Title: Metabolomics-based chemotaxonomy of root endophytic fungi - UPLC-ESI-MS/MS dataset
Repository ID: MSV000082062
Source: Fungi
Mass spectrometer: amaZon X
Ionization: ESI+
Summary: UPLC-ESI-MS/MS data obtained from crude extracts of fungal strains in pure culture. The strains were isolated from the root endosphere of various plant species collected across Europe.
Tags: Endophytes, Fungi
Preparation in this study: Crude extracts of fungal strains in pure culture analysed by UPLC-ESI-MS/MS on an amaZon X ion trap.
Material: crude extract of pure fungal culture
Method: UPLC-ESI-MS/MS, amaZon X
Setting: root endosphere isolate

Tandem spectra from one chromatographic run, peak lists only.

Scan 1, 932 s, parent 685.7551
strong (>30%): 668.294 528.054 639.377 455.177 412.991 668.561 531.178 398.835 361.928 581.085

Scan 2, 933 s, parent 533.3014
strong (>30%): 253.111 471.288
medium (5-30%): 370.144 531.084 531.407 454.303 421.022 369.167 324.147 253.956

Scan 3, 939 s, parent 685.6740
strong (>30%): 640.303 683.273 617.478 640.570 597.244 547.240 615.438 669.277 641.272
medium (5-30%): 598.265

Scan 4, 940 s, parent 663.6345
strong (>30%): 607.350 551.282 552.221 495.126
medium (5-30%): 336.014 549.206 608.219 496.099 550.230 449.043

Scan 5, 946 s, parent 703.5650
strong (>30%): 645.363 701.423 503.219 619.397 282.950 433.084 223.022 388.981 642.210 621.335

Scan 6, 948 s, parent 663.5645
strong (>30%): 551.183 607.275 335.991 549.228 608.380 552.217
medium (5-30%): 495.117 607.466 448.920 358.897

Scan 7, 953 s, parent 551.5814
strong (>30%): 478.305 298.351 532.147 247.053 256.928 434.209 365.148 394.128 272.990 195.053

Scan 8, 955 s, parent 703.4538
strong (>30%): 634.304 564.406 575.428 529.178 621.338 701.475 457.960 396.209 669.594 513.209

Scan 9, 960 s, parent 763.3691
strong (>30%): 681.424 682.394
medium (5-30%): 682.055 683.394 561.287
weak (<5%): 663.362

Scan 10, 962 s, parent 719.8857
strong (>30%): 545.280 661.460 498.179 664.211 584.104 487.022 640.258 490.053 393.990 701.470

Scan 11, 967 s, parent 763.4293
strong (>30%): 682.439
medium (5-30%): 681.315 663.335 623.553 296.883 472.990 624.398 621.651 735.433 342.116

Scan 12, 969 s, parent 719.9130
strong (>30%): 673.586 463.022 281.000 378.178 503.178 397.225 640.109 283.241 661.334 546.357
